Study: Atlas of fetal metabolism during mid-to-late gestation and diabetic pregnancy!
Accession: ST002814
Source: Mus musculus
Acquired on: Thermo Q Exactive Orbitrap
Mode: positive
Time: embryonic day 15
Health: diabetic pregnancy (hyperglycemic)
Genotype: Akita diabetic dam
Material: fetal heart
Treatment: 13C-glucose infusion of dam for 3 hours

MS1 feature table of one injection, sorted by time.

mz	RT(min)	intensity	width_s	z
212.139	4.36	2.4e4	42	-
256.097	4.36	2.4e4	32	-
178.086	4.36	1.8e4	42	-
286.090	4.36	1.8e4	23	-
137.025	4.36	1.5e4	13	-
144.082	4.36	1.4e4	39	-
198.124	4.36	1.4e4	81	-
255.134	4.36	1.4e4	20	-
328.223	4.36	1.2e4	23	-
83.061	4.36	1.1e4	23	-
104.060	4.36	1.1e4	52	-
200.176	4.42	1.3e5	17	-
117.139	4.42	1.1e5	20	-
138.043	4.42	7.7e4	33	-
326.280	4.42	6.0e4	26	-
268.176	4.42	5.5e4	20	-
158.081	4.42	5.4e4	148	-
132.081	4.42	4.8e4	13	-
298.186	4.42	4.0e4	20	-
330.060	4.42	3.3e4	26	-
350.145	4.42	3.2e4	39	-
201.124	4.42	2.2e4	49	-
255.207	4.42	2.1e4	26	-
182.103	4.42	1.8e4	62	-
364.136	4.42	1.7e4	23	-
287.035	4.42	1.7e4	13	-
278.212	4.42	1.6e4	152	-
438.197	4.42	1.5e4	13	-
132.142	4.47	1.2e5	29	-
132.120	4.47	1.1e5	20	-
197.114	4.47	7.8e4	16	-
209.069	4.47	5.4e4	94	-
204.158	4.47	5.2e4	19	-
307.151	4.47	4.3e4	33	-
137.040	4.47	3.5e4	32	-
384.068	4.47	2.7e4	36	-
273.084	4.47	2.5e4	20	-
166.098	4.47	2.3e4	126	-
387.154	4.47	2.2e4	19	-
137.088	4.47	2.2e4	13	-
